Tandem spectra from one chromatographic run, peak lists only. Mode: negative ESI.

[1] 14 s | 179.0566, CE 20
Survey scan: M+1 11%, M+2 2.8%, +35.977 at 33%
strong (>30%): 107.0180

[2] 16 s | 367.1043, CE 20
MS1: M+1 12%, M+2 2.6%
strong (>30%): 113.0221 115.0192 138.0182 145.0340 156.0295 157.0312 187.0416 217.0497 221.0388 277.0686

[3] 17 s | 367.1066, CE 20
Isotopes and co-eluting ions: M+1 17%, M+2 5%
strong (>30%): 115.0183 127.0243 157.0320 187.0457
medium (5-30%): 113.0197 113.0266 125.0267 145.0303 186.0419 187.0338

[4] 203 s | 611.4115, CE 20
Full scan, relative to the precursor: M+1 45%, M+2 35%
strong (>30%): 178.8409

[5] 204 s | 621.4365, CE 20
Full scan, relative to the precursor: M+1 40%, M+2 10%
strong (>30%): 118.5247

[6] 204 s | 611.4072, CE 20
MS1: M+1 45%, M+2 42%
strong (>30%): 611.4257

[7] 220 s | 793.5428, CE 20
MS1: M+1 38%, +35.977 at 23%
strong (>30%): 352.1146 377.2104 636.3745 793.5358
medium (5-30%): 730.5950

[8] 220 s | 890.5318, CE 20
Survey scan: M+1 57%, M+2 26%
strong (>30%): 158.9686 158.9770
medium (5-30%): 100.9349 101.9337 159.9673 160.9780 180.8381 241.0198 783.4843 888.3933

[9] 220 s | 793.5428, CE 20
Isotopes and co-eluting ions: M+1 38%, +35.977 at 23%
strong (>30%): 241.2215 311.3149 326.2729 553.2813 676.4244 730.4875 730.5640 759.4572

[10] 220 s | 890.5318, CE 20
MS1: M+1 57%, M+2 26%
strong (>30%): 158.9745
medium (5-30%): 100.9318
weak (<5%): 156.9752

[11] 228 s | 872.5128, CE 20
strong (>30%): 139.0114 158.9781 159.9787 763.3502
medium (5-30%): 242.8949 244.8797 297.8891 525.1290 835.3720 835.4102

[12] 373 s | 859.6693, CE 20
strong (>30%): 281.2558 859.6771
medium (5-30%): 137.0090 143.0490 353.3545 422.1607 749.9055

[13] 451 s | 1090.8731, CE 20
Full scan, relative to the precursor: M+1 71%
strong (>30%): 279.2335 1090.8678
medium (5-30%): 280.2255 281.2469 367.3603 368.3572
weak (<5%): 279.3320 280.2439 809.6211 828.6069

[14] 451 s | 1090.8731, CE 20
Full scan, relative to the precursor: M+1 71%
strong (>30%): 279.2332 1090.8802
medium (5-30%): 280.2305 281.2499 367.3551 368.3646
weak (<5%): 503.3433 771.3812 828.6491 1073.4421

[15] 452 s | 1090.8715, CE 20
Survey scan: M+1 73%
strong (>30%): 279.2314 1090.8843
medium (5-30%): 280.2382 281.2404 367.3519 368.3702 503.3612
weak (<5%): 281.2571 368.3549 404.2756

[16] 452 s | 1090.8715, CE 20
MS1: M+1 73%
strong (>30%): 279.2365 1090.8715
medium (5-30%): 280.2234 280.2403 281.2465 367.3664 503.3592
weak (<5%): 368.3746

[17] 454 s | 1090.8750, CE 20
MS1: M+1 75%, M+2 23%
strong (>30%): 279.2352 1090.8732
medium (5-30%): 280.2357 281.2479 367.3600
weak (<5%): 368.3732

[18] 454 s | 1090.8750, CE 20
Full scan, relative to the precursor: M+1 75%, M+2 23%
strong (>30%): 279.2354 1090.8849
medium (5-30%): 280.2417 281.2461 367.3559 368.3655 829.5956
weak (<5%): 279.2039 504.3425 690.2518

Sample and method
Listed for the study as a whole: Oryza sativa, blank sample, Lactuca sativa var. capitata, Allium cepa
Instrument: Waters Xevo G2 Q-Tof
Sample: tissue: bulb; organism: Allium cepa
Project: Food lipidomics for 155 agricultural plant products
